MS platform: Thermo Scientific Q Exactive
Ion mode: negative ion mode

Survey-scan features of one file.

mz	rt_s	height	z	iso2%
278.001	524	5.7e4	-	-
226.068	524	3.8e4	-	-
141.056	524	3.8e4	-	-
219.077	524	3.7e4	-	-
122.033	525	1.9e5	-	-
135.971	525	1.8e5	-	-
141.070	525	1.6e5	-	-
165.006	525	1.4e5	-	-
306.084	525	1.1e5	-	-
232.069	525	8.7e4	-	-
164.092	525	6.2e4	-	-
115.004	525	5.3e4	-	-
385.109	525	4.2e4	-	-
134.895	527	3.1e5	-	-
164.095	527	1.1e5	-	-
218.094	527	7.6e4	-	-
238.040	527	7.5e4	-	-
127.040	527	7.3e4	-	-
164.040	527	6.7e4	-	-
147.031	527	4.4e4	-	-
136.862	527	4.4e4	-	-
467.111	527	3.6e4	-	-
92.975	527	3.5e4	-	-
146.046	528	1.3e5	-	-
189.070	528	6.1e4	-	-
114.936	528	6.1e4	-	-
164.036	528	5.1e4	-	-
73.029	530	3.8e5	-	-
310.029	530	1.1e5	-	-
165.143	530	1.0e5	-	-
352.039	530	6.3e4	-	-
327.995	530	4.5e4	-	-
116.035	533	2.5e5	-	-
140.964	533	1.7e5	-	-
88.998	533	6.3e4	-	-
233.057	534	7.0e4	-	-
260.083	534	6.9e4	-	-
256.996	534	5.5e4	-	-
105.989	535	3.6e5	-	-
141.070	535	1.7e5	-	-
376.000	535	4.4e4	-	-
132.982	537	1.3e5	-	-
228.932	537	1.1e5	-	-
270.942	537	7.3e4	-	-
180.926	537	6.9e4	-	-
188.939	538	9.8e4	-	-
202.029	538	6.9e4	-	-
283.029	538	3.7e4	-	-
159.015	538	3.6e4	-	-
123.989	540	7.7e4	-	-
207.078	540	4.5e4	-	-
158.989	540	4.2e4	-	-
204.913	540	3.6e4	-	-
190.051	540	3.6e4	-	-
136.017	541	3.8e4	-	-
127.997	541	3.5e4	-	-
164.139	543	2.7e5	-	-
242.078	543	1.1e5	-	-
411.108	543	6.5e4	-	-
190.026	543	3.8e4	-	-
357.109	544	2.7e5	-	-
317.148	544	1.5e5	1	-
159.066	544	9.4e4	-	-
150.002	544	8.9e4	-	-
307.047	544	7.9e4	-	-
121.014	544	7.8e4	-	-
328.069	544	6.9e4	-	-
120.020	544	6.4e4	-	-
246.028	544	6.3e4	-	-
88.998	544	6.1e4	-	-
163.040	544	6.0e4	-	-
295.166	544	5.1e4	-	-
200.174	544	4.4e4	-	-
170.082	544	3.8e4	-	-
73.029	545	3.5e5	-	-
294.094	545	1.1e5	-	-
199.055	545	1.1e5	-	-
299.138	545	6.8e4	-	-
265.148	545	6.7e4	-	-
248.057	545	6.1e4	-	-
198.075	545	5.0e4	-	-
248.024	545	4.7e4	-	-
214.070	547	3.3e5	-	-
188.046	547	2.4e5	-	-
246.066	547	2.0e5	-	-
85.029	547	1.4e5	-	-
268.122	547	1.3e5	-	-
120.016	547	1.1e5	-	-
138.988	547	8.9e4	-	-
365.167	547	8.7e4	-	-
317.102	547	8.3e4	-	-
343.173	547	6.5e4	-	-
227.075	547	5.7e4	-	-
155.108	547	5.6e4	-	-
288.077	548	3.7e5	1	-
377.123	548	3.7e5	1	38
252.083	548	2.3e5	-	-
113.061	548	1.9e5	-	-
143.071	548	1.7e5	-	-
276.044	548	1.6e5	-	-
228.064	548	1.5e5	-	-
323.157	548	1.3e5	-	-
204.055	548	1.2e5	-	-
317.140	548	1.0e5	-	-
190.043	548	1.0e5	-	-
448.196	548	8.1e4	-	-
358.113	548	7.7e4	-	-
115.921	548	7.5e4	-	-
318.055	548	7.2e4	-	-
272.099	550	2.2e5	-	-
359.150	550	7.8e4	-	-
389.128	550	7.2e4	-	-
211.134	550	4.6e4	-	-
215.065	551	2.0e5	-	-
89.051	551	5.7e4	-	-
204.086	551	4.9e4	-	-
180.038	551	4.8e4	-	-
193.096	551	4.2e4	-	-
304.053	551	4.1e4	-	-
228.039	551	3.8e4	-	-
114.020	552	6.7e4	-	-
342.016	552	5.5e4	-	-
267.233	552	4.3e4	-	-
95.976	552	4.0e4	-	-
159.015	554	4.4e4	-	-
243.062	554	4.3e4	-	-
190.108	554	3.8e4	-	-
129.993	554	3.7e4	-	-
358.047	554	3.6e4	-	-
221.093	555	4.4e4	-	-
213.015	555	3.8e4	-	-
116.043	555	3.7e4	-	-
121.072	555	3.6e4	-	-
164.005	557	4.8e4	-	-
183.060	557	3.8e4	-	-
74.962	557	3.8e4	-	-
134.895	558	2.8e5	-	-
128.045	558	3.6e4	-	-
135.031	559	3.8e4	-	-
207.945	561	4.5e4	-	-
352.946	561	3.8e4	-	-
176.984	562	7.1e4	-	-
206.950	562	4.5e4	-	-
141.070	564	1.6e5	-	-
157.098	564	9.3e4	-	-
256.996	564	5.9e4	-	-
263.013	564	3.8e4	-	-
134.895	565	4.1e5	-	-
162.960	565	2.9e5	-	-
204.971	565	2.7e5	-	-
132.982	565	1.3e5	-	-
180.926	565	9.2e4	-	-
334.897	565	5.3e4	-	-
244.906	565	4.8e4	-	-
310.935	565	4.7e4	-	-
135.894	565	4.0e4	-	-
286.891	565	3.8e4	-	-
236.953	565	3.6e4	-	-
322.968	565	3.6e4	-	-
268.925	565	3.5e4	-	-
228.932	567	1.8e5	-	-
270.943	567	1.4e5	-	-
143.991	567	1.3e5	-	-
286.974	567	7.7e4	-	-
294.904	567	6.8e4	-	-
101.981	567	6.4e4	-	-
280.957	567	3.9e4	-	-
272.922	567	3.6e4	-	-
204.913	568	6.0e4	-	-
240.964	568	4.2e4	-	-
161.045	568	3.5e4	-	-
94.005	569	8.7e4	-	-
174.056	569	5.9e4	-	-
246.898	569	5.5e4	-	-
148.952	571	6.4e4	-	-
222.937	571	4.9e4	-	-
286.917	571	3.6e4	-	-
219.078	572	9.7e4	-	-
204.055	572	7.9e4	-	-
235.073	572	7.5e4	-	-
220.945	572	4.9e4	-	-
76.031	572	4.1e4	-	-
169.098	575	3.1e5	-	-
332.145	575	2.0e5	-	-
293.176	575	1.5e5	-	-
113.055	575	1.4e5	-	-
228.065	575	1.3e5	-	-
265.148	575	8.9e4	-	-
122.022	575	8.8e4	-	-
343.173	575	8.8e4	-	-
317.140	575	8.3e4	-	-
389.129	575	7.9e4	-	-
199.134	575	6.1e4	-	-
103.004	575	5.5e4	-	-
289.080	575	5.1e4	-	-
248.057	575	5.1e4	-	-
336.149	575	4.7e4	-	-
312.038	575	4.3e4	-	-
113.036	575	4.2e4	-	-
421.227	575	4.1e4	-	-
